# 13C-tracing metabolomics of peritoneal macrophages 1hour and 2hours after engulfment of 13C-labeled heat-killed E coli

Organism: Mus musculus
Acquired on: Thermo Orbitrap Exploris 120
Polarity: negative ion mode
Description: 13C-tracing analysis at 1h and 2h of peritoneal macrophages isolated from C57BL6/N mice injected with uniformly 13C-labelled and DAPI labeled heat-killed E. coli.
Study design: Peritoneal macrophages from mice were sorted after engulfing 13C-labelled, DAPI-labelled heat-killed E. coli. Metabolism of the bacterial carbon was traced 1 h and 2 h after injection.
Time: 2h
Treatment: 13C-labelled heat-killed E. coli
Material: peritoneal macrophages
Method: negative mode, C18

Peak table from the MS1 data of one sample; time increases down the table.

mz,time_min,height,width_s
68.014,0.04,1.2e5,1
141.017,0.05,6.2e5,3
162.893,0.05,2.7e5,32
96.970,0.06,9.1e4,2
158.893,0.06,9.9e4,3
187.010,0.07,1.0e5,5
101.024,0.07,1.8e5,6
136.892,0.07,1.2e5,2
114.934,0.07,9.9e4,4
96.970,0.08,1.0e5,5
141.017,0.08,6.2e5,2
68.014,0.08,1.1e5,4
134.895,0.09,4.9e5,2
136.892,0.09,1.6e5,2
80.002,0.09,6.8e4,5
89.024,0.11,9.7e4,5
98.025,0.11,9.2e4,24
96.960,0.11,6.4e4,5
147.959,0.11,6.3e4,5
136.892,0.12,1.8e5,1
93.021,0.13,9.1e4,4
134.895,0.13,4.8e5,5
132.923,0.13,7.5e4,7
155.002,0.13,7.4e4,14
141.017,0.14,6.3e5,3
161.894,0.14,1.1e5,30
158.893,0.14,1.0e5,4
147.959,0.14,6.4e4,4
134.895,0.14,3.6e5,1
187.010,0.15,9.4e4,25
141.017,0.16,6.0e5,2
127.001,0.17,3.6e5,4
68.014,0.18,1.1e5,7
188.972,0.20,1.2e5,2
141.017,0.21,6.3e5,3
188.972,0.21,1.1e5,2
96.970,0.21,9.8e4,8
158.893,0.22,9.3e4,1
93.021,0.23,9.5e4,8
127.001,0.24,3.7e5,4
89.024,0.24,9.7e4,5
158.893,0.24,9.4e4,1
141.017,0.26,6.3e5,2
75.009,0.26,1.2e5,8
68.014,0.26,9.5e4,4
134.895,0.27,4.3e5,1
126.965,0.28,4.2e5,3
159.894,0.28,1.8e5,25
78.919,0.29,3.6e5,3
156.895,0.29,1.6e5,3
164.896,0.29,1.1e5,3
115.040,0.29,1.0e5,12
141.017,0.29,6.2e5,2
160.038,0.30,6.5e4,9
158.893,0.31,9.3e4,2
89.024,0.31,1.0e5,3
132.923,0.32,7.9e4,20
127.001,0.32,3.7e5,3
96.970,0.32,1.1e5,12
194.906,0.33,2.5e5,2
134.895,0.34,4.9e5,2
78.919,0.34,3.4e5,2
117.929,0.34,2.0e5,6
188.972,0.34,1.1e5,4
141.017,0.34,6.1e5,6
156.895,0.34,1.4e5,4
121.030,0.34,6.3e4,5
126.965,0.36,4.3e5,3
158.893,0.36,9.7e4,2
188.972,0.36,1.0e5,1
115.040,0.37,1.0e5,10
78.919,0.37,3.5e5,3
127.001,0.38,3.7e5,3
164.895,0.38,1.1e5,1
114.934,0.39,1.0e5,23
158.893,0.39,9.1e4,4
116.972,0.40,1.1e5,7
93.021,0.40,1.1e5,8
126.965,0.40,4.1e5,3
164.896,0.40,1.1e5,4
773.534,0.40,9.1e4,2
722.513,0.40,7.5e4,2
885.550,0.41,1.0e5,2
80.002,0.41,7.3e4,22
156.895,0.42,1.4e5,7
127.001,0.42,3.8e5,5
188.972,0.45,1.0e5,4
158.893,0.46,9.3e4,2
134.895,0.48,5.0e5,3
136.892,0.48,1.8e5,24
141.017,0.49,6.2e5,7
755.398,0.49,1.9e5,2
718.374,0.49,1.4e5,2
717.873,0.49,6.7e4,2
503.263,0.49,6.4e4,2
753.892,0.49,6.3e4,2
78.919,0.50,3.6e5,5
117.929,0.50,2.2e5,10
318.512,0.50,1.9e5,3
158.893,0.51,9.3e4,10
216.854,0.51,2.8e5,1
368.999,0.51,2.4e5,2
360.971,0.51,1.9e5,2
156.895,0.51,1.5e5,4
289.068,0.51,1.1e5,2
164.896,0.51,1.0e5,8
217.854,0.51,6.9e4,3
143.916,0.51,4.3e5,3
112.937,0.51,2.5e5,1
353.995,0.51,1.9e5,3
342.998,0.51,9.9e4,1
183.996,0.51,9.5e4,2
121.030,0.51,6.7e4,9
174.041,0.52,6.8e5,1
368.985,0.52,5.0e5,2
351.997,0.52,4.9e5,2
173.996,0.52,3.4e5,1
695.014,0.52,3.2e5,1
696.012,0.52,2.8e5,1
532.996,0.52,2.6e5,2
697.009,0.52,2.6e5,2
193.026,0.52,1.9e5,2
686.999,0.52,1.1e5,2
196.885,0.52,9.8e4,2
383.107,0.52,7.5e4,2
464.939,0.52,6.7e4,2
173.500,0.52,6.4e4,2
282.953,0.52,5.3e5,2
606.075,0.52,4.6e5,2
444.971,0.52,3.8e5,2
356.992,0.52,3.3e5,2
83.025,0.52,3.1e5,31
565.048,0.52,3.1e5,2
629.135,0.52,2.5e5,2
389.051,0.52,2.4e5,1
152.986,0.52,2.4e5,2
164.513,0.52,2.3e5,1
78.959,0.52,2.0e5,1
677.041,0.52,2.0e5,1
261.073,0.52,1.9e5,2
613.140,0.52,1.6e5,2
275.089,0.52,1.6e5,2
68.014,0.52,1.6e5,14
402.995,0.52,1.5e5,2
446.966,0.52,1.5e5,2
210.029,0.52,1.3e5,2
98.025,0.52,1.2e5,10
247.057,0.52,1.2e5,2
534.991,0.52,1.1e5,2
343.008,0.52,1.0e5,2
693.013,0.52,9.5e4,1
335.048,0.52,9.3e4,2
535.037,0.52,8.5e4,2
533.993,0.52,7.7e4,2
258.016,0.52,7.6e4,2
100.934,0.52,7.2e4,2
194.927,0.52,7.1e4,2
462.944,0.52,7.0e4,2
243.062,0.52,6.9e4,2
366.985,0.52,6.9e4,2
98.956,0.52,6.7e4,2
229.047,0.52,6.7e4,2
308.978,0.52,6.7e4,4
302.006,0.52,6.6e4,2
188.972,0.53,2.7e5,2
302.534,0.53,1.8e5,2
369.983,0.53,1.6e5,2
206.968,0.53,1.6e5,2
351.012,0.53,1.4e5,2
477.076,0.53,1.4e5,4
215.937,0.53,1.3e5,2
426.998,0.53,1.1e5,1
445.968,0.53,1.1e5,1
232.939,0.53,9.6e4,2
273.966,0.53,9.3e4,2
272.000,0.53,7.4e4,2
126.965,0.53,5.0e5,7
333.023,0.53,7.4e4,1
391.009,0.54,1.9e5,2
215.067,0.54,1.4e5,3
155.002,0.54,8.3e4,16
580.047,0.54,6.8e4,1
607.033,0.54,6.4e4,1
196.895,0.54,6.8e5,1
426.022,0.54,5.1e5,2
328.937,0.54,5.0e5,1
358.948,0.54,3.1e5,1
289.033,0.54,2.8e5,3
381.698,0.54,2.2e5,2
461.082,0.54,1.7e5,1
269.916,0.54,1.5e5,1
313.531,0.54,1.0e5,2
285.911,0.54,1.0e5,2
262.033,0.54,1.0e5,3
286.926,0.54,8.5e4,2
764.403,0.54,7.9e4,2
121.030,0.54,7.5e4,3
298.930,0.54,6.8e4,2
628.070,0.54,6.6e4,2
429.021,0.55,1.1e5,2
296.820,0.55,9.8e4,1
212.910,0.55,8.9e4,1
270.932,0.55,8.1e4,1
489.042,0.55,7.4e4,1
444.980,0.55,4.2e5,2
415.005,0.55,1.8e5,3
427.007,0.55,1.4e5,2
326.980,0.55,1.1e5,2
80.002,0.55,9.0e4,29
319.566,0.55,8.8e4,2
178.973,0.55,7.2e4,1
254.959,0.55,6.9e4,1
354.984,0.56,4.2e5,2
154.869,0.56,2.6e5,3
274.105,0.56,2.2e5,2
445.977,0.56,1.9e5,2
399.010,0.56,1.8e5,2
266.958,0.56,1.8e5,2
446.975,0.56,1.5e5,1
300.049,0.56,1.4e5,2
542.957,0.56,1.3e5,1
266.005,0.56,1.3e5,2
422.061,0.56,1.3e5,2
425.081,0.56,1.1e5,2
151.874,0.56,8.9e4,4
442.980,0.56,7.9e4,2
333.042,0.56,7.8e4,2
454.976,0.56,7.6e4,1
424.966,0.56,6.8e4,2
326.989,0.56,6.7e5,2
282.963,0.56,6.0e5,2
216.928,0.56,4.2e5,2
314.905,0.56,4.1e5,1
422.071,0.56,3.3e5,2
445.053,0.56,3.0e5,2
412.882,0.56,2.3e5,1
219.062,0.56,1.9e5,2
198.918,0.56,1.8e5,3
389.060,0.56,1.7e5,2
251.989,0.56,1.6e5,2
510.087,0.56,1.4e5,2
364.945,0.56,1.3e5,1
189.052,0.56,1.3e5,2
201.052,0.56,1.3e5,3
161.046,0.56,9.9e4,2
204.004,0.56,9.2e4,2
331.055,0.56,8.4e4,1
246.073,0.56,8.2e4,2
428.847,0.56,7.4e4,1
494.092,0.56,7.3e4,3
210.910,0.56,7.2e4,3
140.012,0.56,5.1e5,1
217.083,0.56,4.1e5,3
640.140,0.56,3.6e5,2
244.023,0.56,3.3e5,2
110.985,0.56,3.0e5,2
333.059,0.56,2.7e5,2
178.884,0.56,2.6e5,2
129.019,0.56,2.5e5,2
158.925,0.56,2.5e5,2
230.007,0.56,2.3e5,2
213.017,0.56,2.1e5,2
510.244,0.56,1.7e5,2
179.892,0.56,1.7e5,2
102.056,0.56,1.7e5,2
167.997,0.56,1.4e5,2
198.893,0.56,1.4e5,2
166.975,0.56,1.4e5,2
187.996,0.56,1.3e5,5
160.038,0.56,1.3e5,41
420.021,0.56,1.2e5,2
287.841,0.56,1.2e5,2
267.072,0.56,1.1e5,2
258.038,0.56,1.1e5,2
286.843,0.56,1.0e5,1
224.843,0.56,8.3e4,2
249.040,0.56,8.0e4,1
114.020,0.56,7.4e4,3
208.962,0.56,7.3e4,2
251.063,0.56,7.2e4,2
210.091,0.56,6.8e4,2
231.099,0.57,6.0e5,2
197.895,0.57,5.7e5,2
168.836,0.57,5.6e5,2
172.830,0.57,5.1e5,2
171.006,0.57,4.8e5,2
147.030,0.57,4.2e5,1
341.999,0.57,3.4e5,2
117.019,0.57,3.4e5,2
188.866,0.57,3.3e5,2
165.040,0.57,3.3e5,2
342.060,0.57,3.1e5,1
248.053,0.57,3.0e5,2
71.014,0.57,2.6e5,2
142.999,0.57,2.5e5,1
260.089,0.57,2.3e5,2
225.841,0.57,2.3e5,2
431.036,0.57,2.1e5,2
193.035,0.57,2.1e5,2
189.863,0.57,1.7e5,2
152.002,0.57,1.7e5,2
337.078,0.57,1.6e5,1
172.832,0.57,1.6e5,1
509.241,0.57,1.6e5,1
236.078,0.57,1.6e5,1
343.020,0.57,1.5e5,2
171.041,0.57,1.5e5,2
207.015,0.57,1.4e5,2
152.996,0.57,1.4e5,1
227.838,0.57,1.3e5,2
154.975,0.57,1.3e5,2
210.931,0.57,1.3e5,4
180.860,0.57,1.3e5,3
113.024,0.57,1.3e5,2
158.939,0.57,1.2e5,1
332.059,0.57,1.0e5,1
138.980,0.57,9.9e4,2
203.092,0.57,9.6e4,1
509.022,0.57,9.5e4,2
204.051,0.57,8.8e4,2
378.097,0.57,8.6e4,1
280.036,0.57,8.3e4,2
191.860,0.57,8.0e4,1
326.039,0.57,6.8e4,2
344.968,0.57,6.5e4,2
162.839,0.57,6.4e5,1
160.842,0.57,6.0e5,1
173.009,0.57,5.5e5,1
80.917,0.57,5.4e5,34
92.928,0.57,5.1e5,2
167.834,0.57,5.0e5,2
208.986,0.57,4.8e5,1
87.009,0.57,4.8e5,2
168.043,0.57,4.2e5,2
166.835,0.57,4.2e5,1
211.001,0.57,3.9e5,2
218.036,0.57,3.3e5,1
287.052,0.57,3.2e5,1
242.991,0.57,3.1e5,2
164.838,0.57,2.8e5,1
460.028,0.57,2.6e5,1
210.983,0.57,2.5e5,1
166.837,0.57,2.5e5,1
243.968,0.57,2.4e5,1
146.867,0.57,2.4e5,1
294.029,0.57,2.3e5,1
206.870,0.57,2.3e5,3
208.867,0.57,2.3e5,2
237.989,0.57,2.2e5,2
150.890,0.57,2.2e5,4
290.088,0.57,2.2e5,1
157.863,0.57,2.1e5,3
144.870,0.57,2.0e5,2
116.035,0.57,2.0e5,1
445.016,0.57,2.0e5,2
178.894,0.57,1.9e5,1
111.009,0.57,1.9e5,3
422.954,0.57,1.8e5,2
246.882,0.57,1.6e5,2
156.866,0.57,1.6e5,2
199.001,0.57,1.5e5,1
99.926,0.57,1.4e5,1
85.029,0.57,1.4e5,2
406.076,0.57,1.3e5,2
248.880,0.57,1.3e5,1
212.023,0.57,1.2e5,1
326.065,0.57,1.2e5,2
249.055,0.57,1.2e5,2
66.010,0.57,1.2e5,32
164.836,0.57,1.1e5,2
379.971,0.57,1.1e5,2
80.975,0.57,1.1e5,2
215.869,0.57,1.1e5,1
251.881,0.57,9.4e4,2
212.104,0.57,8.7e4,2
646.695,0.57,7.9e4,2
307.067,0.57,7.4e4,2
325.091,0.57,6.9e4,2
131.035,0.57,6.7e4,2
243.099,0.57,6.4e4,2
203.067,0.58,6.0e5,2
137.892,0.58,5.7e5,3
172.989,0.58,5.2e5,1
75.009,0.58,4.0e5,1
350.109,0.58,2.2e5,1
252.881,0.58,2.2e5,2
309.087,0.58,2.1e5,1
92.034,0.58,2.1e5,1
173.057,0.58,1.9e5,2
138.890,0.58,1.8e5,2
156.925,0.58,1.7e5,2
311.093,0.58,1.7e5,1
367.067,0.58,1.6e5,1
250.880,0.58,1.6e5,2
226.012,0.58,1.6e5,1
93.021,0.58,1.5e5,23
72.993,0.58,1.4e5,2
254.878,0.58,1.3e5,1
492.070,0.58,1.2e5,1
192.959,0.58,1.2e5,4
